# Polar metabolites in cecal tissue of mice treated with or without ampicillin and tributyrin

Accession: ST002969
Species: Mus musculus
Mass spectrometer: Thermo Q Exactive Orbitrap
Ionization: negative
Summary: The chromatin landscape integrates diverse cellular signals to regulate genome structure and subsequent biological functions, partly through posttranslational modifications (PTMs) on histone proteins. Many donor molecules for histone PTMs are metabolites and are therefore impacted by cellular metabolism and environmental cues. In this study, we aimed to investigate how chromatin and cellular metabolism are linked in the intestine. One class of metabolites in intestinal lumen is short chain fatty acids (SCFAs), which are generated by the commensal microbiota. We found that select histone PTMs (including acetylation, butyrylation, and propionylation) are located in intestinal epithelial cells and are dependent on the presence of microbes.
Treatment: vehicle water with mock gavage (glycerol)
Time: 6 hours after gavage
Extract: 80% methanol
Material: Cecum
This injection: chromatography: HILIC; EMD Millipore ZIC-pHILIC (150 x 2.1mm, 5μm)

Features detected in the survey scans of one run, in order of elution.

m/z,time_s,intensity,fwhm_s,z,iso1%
116.929,205,2.6e5,30,-,-
73.014,205,1.8e5,26,-,-
774.545,205,1.5e5,113,-,-
765.528,205,8.3e4,82,-,-
555.273,205,3.0e4,28,1,31
790.597,205,3.0e4,82,-,-
61.009,207,1.3e5,7,-,-
211.084,207,3.4e4,37,-,-
465.304,207,6.7e4,113,-,-
793.549,207,3.6e4,82,-,-
736.492,207,3.0e4,65,-,-
61.054,209,3.2e4,69,-,-
208.073,209,3.0e4,7,-,-
736.529,209,3.6e4,71,-,-
60.977,210,1.4e5,15,-,-
111.009,210,5.0e4,9,-,-
60.931,210,4.2e4,11,-,-
218.997,210,4.0e4,24,-,-
105.989,210,3.9e4,15,-,-
158.912,210,2.8e4,17,-,-
871.590,211,5.2e4,58,-,-
553.284,211,3.8e4,43,-,-
509.289,211,2.9e4,28,1,24
73.014,212,1.8e5,13,-,-
61.008,212,9.4e4,6,-,-
133.041,212,4.1e4,45,-,-
152.046,212,3.5e4,9,-,-
160.911,212,3.0e4,19,-,-
256.101,212,2.7e4,17,-,-
453.301,213,7.3e4,41,-,-
845.575,213,6.4e4,73,-,-
773.533,213,5.6e4,82,-,-
122.036,214,1.4e5,9,-,-
60.978,214,1.3e5,7,-,-
93.009,214,6.5e4,15,-,-
699.519,214,3.0e4,56,-,-
349.002,216,7.1e4,17,-,-
202.054,216,7.0e4,15,-,-
868.572,216,5.1e4,85,1,49
816.540,216,3.1e4,75,-,-
